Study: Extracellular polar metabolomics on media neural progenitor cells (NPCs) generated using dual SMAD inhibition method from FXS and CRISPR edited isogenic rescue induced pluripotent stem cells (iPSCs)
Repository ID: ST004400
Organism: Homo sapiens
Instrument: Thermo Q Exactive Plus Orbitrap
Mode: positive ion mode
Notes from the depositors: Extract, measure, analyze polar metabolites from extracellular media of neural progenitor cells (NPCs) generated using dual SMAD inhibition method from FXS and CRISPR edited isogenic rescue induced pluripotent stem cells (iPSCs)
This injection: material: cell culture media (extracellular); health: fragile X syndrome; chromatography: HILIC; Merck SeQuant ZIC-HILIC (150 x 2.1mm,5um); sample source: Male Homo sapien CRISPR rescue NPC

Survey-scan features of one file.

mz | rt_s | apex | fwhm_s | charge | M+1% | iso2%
499.253 | 751 | 5.1e4 | 12 | - | - | -
317.185 | 751 | 4.4e4 | 9 | - | - | -
358.200 | 752 | 3.0e5 | 14 | 1 | 15 | -
101.108 | 752 | 1.4e5 | 35 | - | - | -
122.096 | 752 | 4.9e4 | 32 | - | - | -
483.275 | 752 | 4.1e4 | 12 | - | - | -
237.196 | 752 | 3.7e4 | 9 | - | - | -
312.212 | 753 | 2.3e5 | 139 | - | - | -
331.165 | 753 | 1.7e5 | 19 | - | - | -
337.169 | 753 | 1.6e5 | 20 | - | - | -
477.270 | 753 | 7.4e4 | 13 | - | - | -
188.139 | 753 | 7.2e4 | 29 | - | - | -
225.090 | 753 | 7.0e4 | 25 | - | - | -
213.171 | 753 | 5.9e4 | 55 | - | - | -
267.058 | 753 | 5.5e4 | 22 | - | - | -
85.078 | 753 | 5.3e4 | 7 | - | - | -
217.166 | 753 | 5.2e4 | 23 | - | - | -
182.092 | 753 | 5.0e4 | 12 | - | - | -
459.302 | 753 | 5.0e4 | 13 | - | - | -
280.186 | 755 | 4.1e5 | 29 | 1 | 13 | -
192.102 | 755 | 2.4e5 | 30 | - | - | -
363.046 | 755 | 1.9e5 | 30 | - | - | -
147.118 | 755 | 1.5e5 | 19 | - | - | -
250.176 | 755 | 9.9e4 | 32 | - | - | -
211.144 | 755 | 8.8e4 | 30 | - | - | -
212.105 | 755 | 7.2e4 | 22 | - | - | -
225.144 | 755 | 6.8e4 | 35 | - | - | -
385.028 | 755 | 6.1e4 | 30 | - | - | -
103.087 | 755 | 5.9e4 | 82 | - | - | -
232.040 | 755 | 5.8e4 | 7 | - | - | -
209.128 | 755 | 3.9e4 | 9 | - | - | -
105.099 | 756 | 7.7e4 | 14 | - | - | -
103.123 | 756 | 6.8e4 | 36 | - | - | -
358.218 | 756 | 6.2e4 | 27 | - | - | -
255.133 | 756 | 5.3e4 | 17 | - | - | -
235.080 | 756 | 4.5e4 | 17 | - | - | -
152.107 | 756 | 3.7e4 | 9 | - | - | -
481.016 | 758 | 7.2e4 | 32 | - | - | -
129.074 | 758 | 6.3e4 | 35 | - | - | -
137.107 | 758 | 5.6e4 | 27 | - | - | -
168.102 | 758 | 4.5e4 | 23 | - | - | -
193.122 | 758 | 4.1e4 | 19 | - | - | -
182.023 | 758 | 4.0e4 | 20 | - | - | -
190.155 | 758 | 4.0e4 | 12 | - | - | -
73.077 | 758 | 3.9e4 | 7 | - | - | -
179.154 | 759 | 1.7e5 | 30 | - | - | -
255.154 | 759 | 1.0e5 | 29 | - | - | -
345.035 | 759 | 4.8e4 | 26 | - | - | -
87.044 | 759 | 4.2e4 | 14 | - | - | -
274.994 | 759 | 3.6e4 | 13 | - | - | -
88.079 | 761 | 8.8e4 | 6 | - | - | -
158.117 | 761 | 5.6e4 | 48 | - | - | -
173.176 | 761 | 3.9e4 | 9 | - | - | -
254.149 | 762 | 5.5e4 | 17 | - | - | -
195.134 | 762 | 5.1e4 | 7 | - | - | -
118.091 | 764 | 8.2e4 | 87 | - | - | -
452.880 | 764 | 6.7e4 | 17 | - | - | -
269.211 | 764 | 5.3e4 | 48 | - | - | -
285.069 | 764 | 5.2e4 | 27 | - | - | -
197.092 | 764 | 4.1e4 | 16 | - | - | -
164.070 | 764 | 3.6e4 | 12 | - | - | -
122.086 | 765 | 3.8e4 | 10 | - | - | -
126.103 | 766 | 3.8e5 | 10 | - | - | -
96.958 | 766 | 4.4e4 | 14 | - | - | -
147.149 | 766 | 4.2e4 | 19 | - | - | -
375.937 | 768 | 7.1e4 | 20 | - | - | -
133.079 | 768 | 6.3e4 | 33 | - | - | -
208.133 | 768 | 5.5e4 | 25 | - | - | -
163.075 | 768 | 5.3e4 | 24 | - | - | -
147.084 | 768 | 3.1e4 | 13 | - | - | -
261.087 | 769 | 6.6e4 | 20 | - | - | -
191.081 | 769 | 4.5e4 | 9 | - | - | -
163.144 | 769 | 4.0e4 | 22 | - | - | -
163.123 | 769 | 3.7e4 | 9 | - | - | -
128.954 | 771 | 1.4e5 | 20 | - | - | -
351.937 | 771 | 5.5e4 | 13 | - | - | -
83.086 | 771 | 5.0e4 | 29 | - | - | -
175.131 | 772 | 1.1e5 | 7 | - | - | -
185.128 | 772 | 5.4e4 | 43 | - | - | -
383.217 | 772 | 5.2e4 | 12 | - | - | -
459.302 | 772 | 4.9e4 | 17 | - | - | -
202.107 | 772 | 4.7e4 | 87 | - | - | -
175.109 | 774 | 4.6e5 | 26 | - | - | -
75.056 | 774 | 7.5e4 | 150 | - | - | -
272.185 | 774 | 5.7e4 | 27 | - | - | -
365.206 | 774 | 4.8e4 | 72 | - | - | -
180.074 | 777 | 7.7e4 | 24 | - | - | -
126.128 | 777 | 4.4e4 | 23 | - | - | -
174.149 | 777 | 4.2e4 | 27 | - | - | -
164.107 | 777 | 3.5e4 | 16 | - | - | -
175.192 | 778 | 1.6e5 | 24 | - | - | -
126.066 | 778 | 6.1e4 | 39 | - | - | -
326.228 | 778 | 5.5e4 | 85 | - | - | -
439.275 | 778 | 5.4e4 | 42 | - | - | -
128.143 | 778 | 5.0e4 | 62 | - | - | -
310.114 | 778 | 4.8e4 | 26 | - | - | -
172.112 | 778 | 4.7e4 | 23 | - | - | -
278.247 | 778 | 4.5e4 | 42 | - | - | -
105.066 | 778 | 3.7e4 | 19 | - | - | -
387.177 | 779 | 8.4e4 | 19 | - | - | -
210.113 | 779 | 6.5e4 | 27 | - | - | -
415.176 | 779 | 5.7e4 | 26 | - | - | -
120.066 | 779 | 5.6e4 | 19 | - | - | -
182.081 | 779 | 4.4e4 | 48 | - | - | -
191.186 | 781 | 2.4e5 | 104 | - | - | -
393.194 | 781 | 2.0e5 | 20 | - | - | -
111.044 | 781 | 1.6e5 | 79 | - | - | -
545.324 | 781 | 9.5e4 | 14 | - | - | -
565.164 | 781 | 7.4e4 | 17 | - | - | -
292.186 | 782 | 2.2e5 | 68 | - | - | -
247.176 | 782 | 1.0e5 | 43 | - | - | -
523.342 | 782 | 9.9e4 | 14 | - | - | -
393.181 | 782 | 8.8e4 | 24 | - | - | -
509.022 | 782 | 8.4e4 | 33 | - | - | -
213.074 | 782 | 7.2e4 | 27 | - | - | -
97.040 | 782 | 5.0e4 | 46 | - | - | -
173.176 | 782 | 4.3e4 | 16 | - | - | -
150.055 | 782 | 3.9e4 | 19 | - | - | -
71.061 | 782 | 3.8e4 | 13 | - | - | -
371.199 | 784 | 2.2e5 | 17 | - | - | -
292.197 | 784 | 2.1e5 | 20 | - | - | -
253.096 | 784 | 1.5e5 | 27 | - | - | -
198.104 | 784 | 1.1e5 | 27 | - | - | -
561.288 | 784 | 1.0e5 | 13 | - | - | -
118.082 | 784 | 9.1e4 | 16 | - | - | -
368.196 | 784 | 7.8e4 | 20 | - | - | -
122.096 | 784 | 6.1e4 | 27 | - | - | -
167.129 | 784 | 4.8e4 | 14 | - | - | -
124.089 | 784 | 4.4e4 | 20 | - | - | -
209.139 | 784 | 3.8e4 | 23 | - | - | -
115.106 | 784 | 3.8e4 | 14 | - | - | -
254.092 | 785 | 2.5e5 | 29 | - | - | -
391.052 | 785 | 1.9e5 | 33 | - | - | -
237.080 | 785 | 9.2e4 | 35 | - | - | -
388.202 | 785 | 7.6e4 | 17 | - | - | -
220.106 | 785 | 4.1e4 | 13 | - | - | -
219.082 | 787 | 4.2e5 | 30 | - | - | -
238.114 | 787 | 2.5e5 | 30 | - | - | -
179.090 | 787 | 2.1e5 | 24 | - | - | -
387.210 | 787 | 1.8e5 | 22 | - | - | -
175.099 | 787 | 9.6e4 | 13 | - | - | -
208.133 | 787 | 4.8e4 | 53 | - | - | -
175.095 | 788 | 1.9e5 | 32 | - | - | -
175.044 | 788 | 1.4e5 | 23 | - | - | -
171.138 | 788 | 6.1e4 | 17 | - | - | -
128.082 | 789 | 7.5e4 | 97 | - | - | -
313.075 | 789 | 6.6e4 | 23 | - | - | -
174.112 | 789 | 4.7e4 | 12 | - | - | -
122.060 | 789 | 4.6e4 | 16 | - | - | -
162.102 | 789 | 3.7e4 | 14 | - | - | -
154.109 | 791 | 2.2e5 | 30 | - | - | -
113.084 | 791 | 7.3e4 | 13 | - | - | -
310.114 | 791 | 5.4e4 | 27 | - | - | -
270.109 | 791 | 5.3e4 | 14 | - | - | -
124.112 | 791 | 4.7e4 | 23 | - | - | -
131.129 | 792 | 3.8e5 | 37 | - | - | -
175.130 | 792 | 2.2e5 | 27 | - | - | -
175.138 | 792 | 9.1e4 | 7 | - | - | -
116.082 | 792 | 5.9e4 | 22 | - | - | -
103.087 | 792 | 5.3e4 | 155 | - | - | -
73.077 | 792 | 4.4e4 | 10 | - | - | -
383.217 | 792 | 4.1e4 | 20 | - | - | -
145.108 | 792 | 3.8e4 | 9 | - | - | -
241.065 | 792 | 3.3e4 | 20 | - | - | -
229.166 | 794 | 3.4e5 | 39 | - | - | -
175.131 | 794 | 1.4e5 | 9 | - | - | -
88.073 | 794 | 9.3e4 | 16 | - | - | -
100.040 | 794 | 3.8e4 | 20 | - | - | -
400.243 | 794 | 3.5e4 | 14 | - | - | -
178.035 | 797 | 5.0e4 | 132 | - | - | -
164.070 | 797 | 3.9e4 | 65 | - | - | -
117.066 | 797 | 3.6e4 | 17 | - | - | -
127.058 | 798 | 5.3e4 | 27 | - | - | -
209.092 | 798 | 4.2e4 | 10 | - | - | -
266.207 | 798 | 3.5e4 | 14 | - | - | -
126.102 | 800 | 2.9e5 | 10 | - | - | -
257.113 | 800 | 4.4e4 | 30 | - | - | -
201.160 | 800 | 3.6e4 | 19 | - | - | -
206.140 | 801 | 8.6e4 | 51 | - | - | -
123.059 | 801 | 3.9e4 | 22 | - | - | -
153.113 | 801 | 3.6e4 | 12 | - | - | -
71.069 | 802 | 5.7e4 | 175 | - | - | -
272.185 | 802 | 4.4e4 | 10 | - | - | -
249.101 | 802 | 3.7e4 | 14 | - | - | -
158.117 | 804 | 5.2e4 | 19 | - | - | -
148.144 | 805 | 4.5e4 | 35 | - | - | -
195.134 | 805 | 4.3e4 | 12 | - | - | -
206.025 | 807 | 6.7e4 | 85 | - | - | -
165.068 | 807 | 4.8e4 | 19 | - | - | -
148.087 | 807 | 4.3e4 | 7 | - | - | -
150.027 | 807 | 4.2e4 | 23 | - | - | -
139.098 | 807 | 3.6e4 | 16 | - | - | -
88.073 | 810 | 8.7e4 | 16 | - | - | -
105.099 | 810 | 8.6e4 | 26 | - | - | -
126.128 | 810 | 4.1e4 | 26 | - | - | -
233.967 | 810 | 4.1e4 | 26 | - | - | -
313.175 | 810 | 3.8e4 | 40 | - | - | -
171.138 | 810 | 3.7e4 | 17 | - | - | -
105.066 | 810 | 3.1e4 | 17 | - | - | -
206.067 | 813 | 6.0e4 | 137 | - | - | -
71.061 | 813 | 4.4e4 | 42 | - | - | -
250.093 | 813 | 3.9e4 | 12 | - | - | -
151.035 | 813 | 3.2e4 | 14 | - | - | -
269.190 | 813 | 3.0e4 | 17 | - | - | -
74.099 | 814 | 5.9e4 | 7 | - | - | -
164.118 | 814 | 5.2e4 | 10 | - | - | -
155.982 | 814 | 4.2e4 | 59 | - | - | -
190.097 | 814 | 3.4e4 | 22 | - | - | -
126.103 | 815 | 3.3e5 | 46 | - | - | -
297.960 | 815 | 4.0e4 | 14 | - | - | -
324.216 | 815 | 3.8e4 | 19 | - | - | -
178.134 | 817 | 6.3e4 | 114 | - | - | -
165.113 | 817 | 5.9e4 | 133 | - | - | -
188.139 | 817 | 5.0e4 | 23 | - | - | -
197.092 | 817 | 4.5e4 | 45 | - | - | -
253.147 | 817 | 4.3e4 | 7 | - | - | -
218.984 | 817 | 3.8e4 | 26 | - | - | -
176.139 | 817 | 3.8e4 | 19 | - | - | -
192.113 | 818 | 3.1e4 | 16 | - | - | -
114.105 | 818 | 2.7e4 | 14 | - | - | -
194.093 | 820 | 5.4e4 | 156 | - | - | -
171.076 | 820 | 5.2e4 | 25 | - | - | -
101.116 | 820 | 4.2e4 | 42 | - | - | -
107.107 | 820 | 3.4e4 | 35 | - | - | -
186.076 | 820 | 3.3e4 | 13 | - | - | -
140.959 | 821 | 4.4e4 | 61 | - | - | -
122.086 | 821 | 4.2e4 | 33 | - | - | -
277.061 | 823 | 7.0e4 | 87 | - | - | -
142.050 | 823 | 3.7e4 | 20 | - | - | -
212.105 | 823 | 3.7e4 | 16 | - | - | -
147.065 | 823 | 3.0e4 | 14 | - | - | -
192.102 | 824 | 3.4e4 | 29 | - | - | -
117.066 | 824 | 3.4e4 | 19 | - | - | -
215.103 | 828 | 3.5e4 | 12 | - | - | -
163.086 | 830 | 4.7e4 | 84 | - | - | -
165.068 | 830 | 3.9e4 | 16 | - | - | -
75.058 | 830 | 3.4e4 | 28 | - | - | -
383.217 | 831 | 3.9e4 | 33 | - | - | -
234.185 | 831 | 2.7e4 | 20 | - | - | -
88.073 | 833 | 9.5e4 | 25 | - | - | -
201.160 | 833 | 4.1e4 | 29 | - | - | -
147.068 | 834 | 4.1e4 | 23 | - | - | -
185.165 | 834 | 4.0e4 | 48 | - | - | -
135.092 | 834 | 2.6e4 | 14 | - | - | -
209.092 | 836 | 3.0e4 | 17 | - | - | -
205.086 | 837 | 4.7e4 | 25 | - | - | -
126.066 | 837 | 4.6e4 | 59 | - | - | -
143.048 | 837 | 3.8e4 | 26 | - | - | -
175.090 | 837 | 3.7e4 | 38 | - | - | -
116.062 | 837 | 3.5e4 | 27 | - | - | -
145.049 | 837 | 2.9e4 | 16 | - | - | -
91.055 | 839 | 1.2e5 | 41 | - | - | -
109.101 | 839 | 4.7e4 | 25 | - | - | -
73.077 | 839 | 3.8e4 | 32 | - | - | -
240.142 | 839 | 3.6e4 | 16 | - | - | -
75.094 | 840 | 3.8e4 | 52 | - | - | -
163.075 | 840 | 3.4e4 | 27 | - | - | -
278.995 | 841 | 5.4e4 | 139 | - | - | -
250.093 | 841 | 4.8e4 | 17 | - | - | -
186.112 | 841 | 2.9e4 | 12 | - | - | -
112.039 | 843 | 5.3e4 | 46 | - | - | -
218.936 | 843 | 3.7e4 | 71 | - | - | -
192.113 | 843 | 3.7e4 | 64 | - | - | -
140.021 | 843 | 3.7e4 | 20 | - | - | -
170.117 | 843 | 3.5e4 | 14 | - | - | -
152.107 | 843 | 2.7e4 | 10 | - | - | -
147.084 | 844 | 3.0e4 | 25 | - | - | -
164.107 | 844 | 3.0e4 | 17 | - | - | -
122.086 | 846 | 3.9e4 | 20 | - | - | -
172.169 | 846 | 3.9e4 | 59 | - | - | -
208.133 | 846 | 3.7e4 | 20 | - | - | -
375.013 | 846 | 3.6e4 | 14 | - | - | -
74.099 | 847 | 6.1e4 | 39 | - | - | -
127.050 | 847 | 3.5e4 | 35 | - | - | -
118.092 | 847 | 2.6e4 | 10 | - | - | -
213.094 | 849 | 3.2e4 | 26 | - | - | -
163.075 | 850 | 3.7e4 | 28 | - | - | -
145.019 | 850 | 3.2e4 | 13 | - | - | -
179.139 | 850 | 3.0e4 | 20 | - | - | -
88.074 | 852 | 9.3e4 | 42 | - | - | -
370.981 | 852 | 3.3e4 | 17 | - | - | -
197.128 | 853 | 4.8e4 | 38 | - | - | -
174.001 | 853 | 4.2e4 | 67 | - | - | -
90.080 | 853 | 3.6e4 | 49 | - | - | -
210.133 | 853 | 3.4e4 | 23 | - | - | -
147.055 | 853 | 2.9e4 | 12 | - | - | -
141.121 | 855 | 5.4e4 | 152 | - | - | -
278.247 | 855 | 3.7e4 | 12 | - | - | -
123.060 | 856 | 5.0e4 | 61 | - | - | -
164.128 | 856 | 3.5e4 | 12 | - | - | -
212.105 | 856 | 3.4e4 | 9 | - | - | -
360.150 | 856 | 3.3e4 | 17 | - | - | -
178.086 | 857 | 3.5e4 | 19 | - | - | -
171.959 | 857 | 3.3e4 | 9 | - | - | -
140.070 | 859 | 7.6e4 | 104 | - | - | -
152.082 | 859 | 4.3e4 | 65 | - | - | -
179.081 | 859 | 3.9e4 | 12 | - | - | -
179.118 | 859 | 3.3e4 | 10 | - | - | -
126.103 | 860 | 3.2e5 | 17 | - | - | -
137.107 | 860 | 4.8e4 | 81 | - | - | -
202.921 | 860 | 3.4e4 | 7 | - | - | -
268.089 | 860 | 3.1e4 | 32 | - | - | -
250.093 | 862 | 5.4e4 | 59 | - | - | -
218.984 | 862 | 4.5e4 | 46 | - | - | -
168.102 | 862 | 4.0e4 | 14 | - | - | -
122.077 | 862 | 3.9e4 | 9 | - | - | -
91.055 | 863 | 9.3e4 | 12 | - | - | -
210.112 | 863 | 5.3e4 | 133 | - | - | -
136.950 | 863 | 4.4e4 | 16 | - | - | -
313.175 | 863 | 4.1e4 | 16 | - | - | -
352.921 | 863 | 3.6e4 | 29 | - | - | -
150.055 | 863 | 3.3e4 | 30 | - | - | -
198.112 | 865 | 3.1e4 | 7 | - | - | -
268.119 | 865 | 2.9e4 | 9 | - | - | -
117.139 | 866 | 4.7e4 | 145 | - | - | -
197.128 | 866 | 4.7e4 | 43 | - | - | -
221.074 | 866 | 3.7e4 | 49 | - | - | -
105.115 | 866 | 3.7e4 | 9 | - | - | -
171.076 | 866 | 3.6e4 | 10 | - | - | -
140.959 | 866 | 3.6e4 | 16 | - | - | -
126.128 | 866 | 3.4e4 | 32 | - | - | -
293.934 | 866 | 3.4e4 | 30 | - | - | -
148.087 | 866 | 3.3e4 | 16 | - | - | -
234.185 | 866 | 3.0e4 | 22 | - | - | -
383.217 | 868 | 4.2e4 | 22 | - | - | -
125.060 | 868 | 3.3e4 | 13 | - | - | -
105.106 | 869 | 7.4e4 | 25 | - | - | -
163.144 | 869 | 4.6e4 | 94 | - | - | -
280.162 | 869 | 4.5e4 | 33 | - | - | -
115.050 | 869 | 4.1e4 | 97 | - | - | -
71.061 | 869 | 3.5e4 | 29 | - | - | -
400.244 | 869 | 3.4e4 | 20 | - | - | -
185.165 | 870 | 3.5e4 | 13 | - | - | -
182.081 | 872 | 4.7e4 | 98 | - | - | -
205.086 | 872 | 4.5e4 | 25 | - | - | -
146.137 | 872 | 2.8e4 | 10 | - | - | -
156.042 | 873 | 1.6e5 | 13 | - | - | -
118.083 | 873 | 7.0e4 | 29 | - | - | -
438.841 | 873 | 4.6e4 | 56 | - | - | -
210.133 | 873 | 4.6e4 | 12 | - | - | -
113.090 | 873 | 4.0e4 | 7 | - | - | -
100.040 | 873 | 3.7e4 | 49 | - | - | -
202.921 | 873 | 3.2e4 | 9 | - | - | -
313.175 | 875 | 4.5e4 | 22 | - | - | -
203.223 | 875 | 3.9e4 | 20 | - | - | -
124.112 | 875 | 3.7e4 | 42 | - | - | -
90.080 | 875 | 3.6e4 | 25 | - | - | -
140.997 | 875 | 3.4e4 | 16 | - | - | -
352.971 | 876 | 3.8e4 | 19 | - | - | -
155.982 | 876 | 3.5e4 | 29 | - | - | -
118.082 | 878 | 7.2e4 | 77 | - | - | -
103.123 | 878 | 5.3e4 | 143 | - | - | -
250.176 | 878 | 5.2e4 | 78 | - | - | -
88.079 | 879 | 8.4e4 | 7 | - | - | -
178.086 | 879 | 3.3e4 | 33 | - | - | -
175.108 | 879 | 3.1e4 | 7 | - | - | -
175.090 | 881 | 3.4e4 | 14 | - | - | -
128.082 | 882 | 4.1e4 | 33 | - | - | -
122.097 | 882 | 3.7e4 | 9 | - | - | -
122.060 | 883 | 3.9e4 | 12 | - | - | -
168.102 | 883 | 3.5e4 | 14 | - | - | -
201.160 | 883 | 3.3e4 | 36 | - | - | -
133.133 | 883 | 2.9e4 | 13 | - | - | -
123.059 | 885 | 5.0e4 | 113 | - | - | -
259.950 | 885 | 3.7e4 | 36 | - | - | -
200.092 | 885 | 3.4e4 | 7 | - | - | -
198.079 | 885 | 3.0e4 | 12 | - | - | -
171.138 | 886 | 5.3e4 | 25 | - | - | -
150.091 | 886 | 4.8e4 | 120 | - | - | -
145.049 | 888 | 5.2e4 | 78 | - | - | -
178.072 | 888 | 4.0e4 | 23 | - | - | -
97.029 | 888 | 3.7e4 | 39 | - | - | -
213.094 | 888 | 3.0e4 | 22 | - | - | -
234.185 | 889 | 4.1e4 | 7 | - | - | -
142.050 | 889 | 4.0e4 | 80 | - | - | -
140.021 | 889 | 3.3e4 | 28 | - | - | -
185.165 | 891 | 3.9e4 | 28 | - | - | -
126.103 | 892 | 3.2e5 | 17 | - | - | -
257.113 | 892 | 4.6e4 | 29 | - | - | -
191.081 | 892 | 4.1e4 | 36 | - | - | -
143.048 | 892 | 4.0e4 | 80 | - | - | -
400.244 | 892 | 3.2e4 | 26 | - | - | -
150.027 | 892 | 3.2e4 | 14 | - | - | -
182.129 | 894 | 4.9e4 | 127 | - | - | -
157.028 | 894 | 4.6e4 | 103 | - | - | -
87.056 | 894 | 4.5e4 | 123 | - | - | -
370.982 | 894 | 4.5e4 | 12 | - | - | -
127.050 | 894 | 4.2e4 | 32 | - | - | -
147.084 | 894 | 3.7e4 | 20 | - | - | -
81.070 | 894 | 3.6e4 | 38 | - | - | -
195.088 | 894 | 3.3e4 | 14 | - | - | -
192.102 | 894 | 3.2e4 | 16 | - | - | -
179.118 | 894 | 3.0e4 | 16 | - | - | -
91.055 | 895 | 1.0e5 | 48 | - | - | -
176.139 | 895 | 3.7e4 | 19 | - | - | -
107.107 | 895 | 3.5e4 | 12 | - | - | -
241.179 | 895 | 3.3e4 | 10 | - | - | -
100.025 | 895 | 3.2e4 | 14 | - | - | -
200.092 | 897 | 3.8e4 | 9 | - | - | -
240.142 | 897 | 3.0e4 | 14 | - | - | -
